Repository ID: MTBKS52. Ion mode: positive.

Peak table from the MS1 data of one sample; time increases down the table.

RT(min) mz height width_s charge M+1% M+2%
1.99 241.158 3.8e1 4 - - -
2.00 139.030 1.7e1 3 - - -
2.00 122.066 3.0e0 4 - - -
2.01 130.055 7.1e0 4 - - -
2.02 183.076 5.1e0 4 - - -
2.05 152.060 5.7e1 3 - - -
2.05 111.029 2.4e1 4 - - -
2.05 155.006 5.1e0 4 - - -
2.06 186.074 2.5e1 3 - - -
2.07 114.975 1.6e1 4 - - -
2.07 143.957 1.1e1 4 - - -
2.09 202.950 2.2e1 3 - - -
2.10 182.982 1.9e1 6 - - -
2.11 143.968 1.4e1 7 - - -
2.11 156.959 6.1e0 4 - - -
2.12 117.924 3.0e0 4 - - -
2.13 355.073 1.7e1 3 - - -
2.14 202.963 2.4e1 6 - - -
2.17 141.960 7.2e1 3 - - -
2.19 113.964 2.9e1 8 - - -
2.19 182.971 2.6e1 3 - - -
2.20 416.133 1.1e1 4 - - -
2.21 149.960 1.4e1 4 - - -
2.22 139.964 4.4e0 7 - - -
2.22 111.022 3.9e1 14 - - -
2.22 112.015 8.9e0 5 - - -
2.26 131.963 6.1e0 4 - - -
2.26 208.935 4.1e0 6 - - -
2.27 100.505 7.1e0 7 - - -
2.27 119.049 6.1e0 4 - - -
2.30 130.007 9.3e0 4 - - -
2.30 129.030 7.5e0 2 - - -
2.31 130.967 6.2e1 7 - - -
2.31 538.127 5.9e1 3 - - -
2.31 119.056 9.1e0 6 - - -
2.32 165.066 1.0e1 3 - - -
2.33 113.967 3.2e1 4 - - -
2.33 182.980 1.5e1 3 - - -
2.33 132.103 9.8e0 3 - - -
2.34 139.030 1.9e1 4 - - -
2.36 271.075 8.8e1 4 - - -
2.36 130.011 1.6e1 5 - - -
2.37 184.981 1.1e1 5 - - -
2.38 130.970 6.5e1 3 - - -
2.39 147.047 6.8e0 3 - - -
2.42 107.074 3.0e0 4 - - -
2.44 149.952 8.1e0 6 - - -
2.44 147.065 5.1e0 6 - - -
2.45 113.967 3.5e1 9 - - -
2.47 141.962 7.3e1 12 - - -
2.47 223.065 4.1e0 5 - - -
2.49 166.090 1.7e1 8 - - -
2.49 171.985 1.1e1 6 - - -
2.49 140.971 5.1e0 3 - - -
2.50 102.084 6.1e0 6 - - -
2.51 171.039 9.1e0 3 - - -
2.53 101.036 7.6e0 3 - - -
2.53 149.948 6.5e0 6 - - -
2.55 131.046 2.5e1 3 - - -
2.55 100.518 5.5e0 4 - - -
2.56 114.973 1.1e1 2 - - -
2.58 137.063 3.8e1 5 - - -
2.58 102.018 1.3e1 8 - - -
2.58 165.046 5.1e0 5 - - -
2.59 141.962 6.3e1 12 - - -
2.59 158.003 2.6e1 5 - - -
2.59 130.025 6.1e0 4 - - -
2.60 130.970 6.2e1 17 - - -
2.60 129.043 1.1e1 3 - - -
2.60 143.975 9.6e0 4 - - -
2.60 436.155 4.1e0 3 - - -
2.61 129.999 7.4e0 3 - - -
2.62 119.051 6.1e0 5 - - -
2.65 143.966 1.6e1 5 - - -
2.68 110.021 1.4e1 9 - - -
2.69 185.010 5.4e0 4 - - -
2.71 406.162 1.4e1 3 - - -
2.71 113.969 3.0e1 4 - - -
2.72 102.035 7.1e0 3 - - -
2.74 140.950 3.0e0 3 - - -
2.77 114.971 1.6e1 4 - - -
2.78 101.045 1.0e1 10 - - -
2.81 116.978 3.0e0 3 - - -
2.82 130.967 6.0e1 6 - - -
2.82 249.040 4.1e0 3 - - -
2.83 141.967 5.7e1 4 - - -
2.83 110.020 1.8e1 5 - - -
2.84 139.961 5.1e0 6 - - -
2.85 130.006 1.4e1 5 - - -
2.85 102.029 1.1e1 7 - - -
2.86 158.005 3.1e1 9 - - -
2.87 111.025 5.6e1 24 - - -
2.88 128.049 3.0e0 4 - - -
2.88 143.031 5.1e0 4 - - -
2.90 157.035 9.3e0 5 - - -
2.91 112.023 1.7e1 2 - - -
2.91 182.978 1.7e1 6 - - -
2.92 145.941 1.5e1 4 - - -
2.97 111.021 5.0e1 5 - - -
2.97 112.953 6.1e0 5 - - -
2.97 100.500 5.1e0 4 - - -
2.98 182.985 2.0e1 6 - - -
2.98 143.969 1.2e1 3 - - -
2.99 154.994 1.1e1 2 - - -
2.99 141.964 5.9e1 8 - - -
2.99 113.967 4.9e1 4 - - -
3.03 111.027 5.2e1 3 - - -
3.03 119.055 8.3e0 4 - - -
3.04 111.519 7.1e0 7 - - -
3.05 129.039 1.2e1 4 - - -
3.06 113.966 3.9e1 3 - - -
3.06 128.956 2.8e1 4 - - -
3.06 114.977 1.2e1 7 - - -
3.08 112.987 3.0e0 3 - - -
3.09 101.047 1.5e1 4 - - -
3.09 139.025 1.5e1 5 - - -
3.09 155.069 4.1e0 2 - - -
3.10 229.163 9.1e0 5 - - -
3.11 113.968 3.5e1 5 - - -
3.11 182.976 1.6e1 4 - - -
3.12 102.029 9.1e0 3 - - -
3.14 130.010 1.4e1 6 - - -
3.14 171.994 1.4e1 3 - - -
3.14 111.978 7.1e0 4 - - -
3.15 141.962 5.2e1 8 - - -
3.15 119.052 7.1e0 4 - - -
3.15 141.958 4.8e1 6 - - -
3.16 158.003 2.4e1 6 - - -
3.17 186.966 5.0e1 4 - - -
3.19 114.962 9.0e0 3 - - -
3.19 102.035 4.1e0 3 - - -
3.20 112.017 1.6e1 5 - - -
3.20 156.972 1.6e1 5 - - -
3.22 112.963 5.1e0 3 - - -
3.23 335.100 1.2e1 3 - - -
3.24 114.973 1.1e1 4 - - -
3.26 448.177 4.1e0 5 - - -
3.28 113.967 4.5e1 9 - - -
3.28 157.997 2.7e1 5 - - -
3.28 102.089 6.1e0 4 - - -
3.32 325.101 5.1e0 4 - - -
3.32 147.973 5.1e0 4 - - -
3.32 169.983 1.4e1 6 - - -
3.33 130.971 7.8e1 11 - - -
3.33 141.965 5.6e1 3 - - -
3.36 101.041 1.2e1 5 - - -
3.37 128.961 2.6e1 5 - - -
3.39 599.145 5.8e1 4 - - -
3.39 159.969 1.1e1 4 - - -
3.40 112.026 9.2e0 5 - - -
3.40 113.017 5.4e0 6 - - -
3.42 140.042 1.9e1 3 - - -
3.44 395.143 3.2e1 3 - - -
3.44 102.015 8.4e0 5 - - -
3.45 147.048 5.7e1 5 - - -
3.46 100.503 9.1e0 3 - - -
3.47 789.210 1.4e1 2 - - -
3.47 288.040 5.1e0 4 - - -
3.48 597.124 1.4e1 3 - - -
3.48 110.020 1.9e1 4 - - -
3.50 114.980 1.3e1 7 - - -
3.50 149.956 1.1e1 3 - - -
3.51 129.040 1.1e1 5 - - -
3.52 201.012 1.1e1 2 - - -
3.53 182.979 1.9e1 4 - - -
3.53 208.942 9.9e0 4 - - -
3.53 112.031 9.1e0 7 - - -
3.53 249.049 8.1e0 5 - - -
3.56 381.142 1.7e1 3 - - -
3.56 112.961 5.1e0 4 - - -
3.57 141.961 5.1e1 6 - - -
3.59 724.111 2.3e1 5 - - -
3.60 182.980 2.2e1 5 - - -
3.62 100.511 9.1e0 4 - - -
3.64 110.015 1.2e1 5 - - -
3.65 131.976 6.1e0 5 - - -
3.66 113.968 3.9e1 14 - - -
3.66 156.964 1.6e1 2 - - -
3.67 128.960 4.4e1 5 - - -
3.67 111.986 1.0e1 5 - - -
3.68 128.952 3.2e1 5 - - -
3.68 519.998 1.2e1 4 - - -
3.69 111.023 6.3e1 33 - - -
3.69 186.956 5.0e1 3 - - -
3.69 171.992 1.6e1 4 - - -
3.70 129.034 9.1e0 4 - - -
3.70 110.021 2.2e1 4 - - -
3.70 102.012 1.2e1 3 - - -
3.70 142.958 6.8e0 3 - - -
3.71 100.513 1.1e1 5 - - -
3.72 743.209 4.5e1 2 - - -
3.73 128.956 2.3e1 3 - - -
3.75 436.195 9.1e0 4 - - -
3.76 112.020 2.4e1 13 - - -
3.77 111.023 5.7e1 6 - - -
3.80 609.669 2.0e1 4 - - -
3.81 681.081 7.7e1 3 - - -
3.81 423.165 4.0e1 4 - - -
3.81 609.088 5.0e1 4 - - -
3.83 102.027 1.0e1 3 - - -
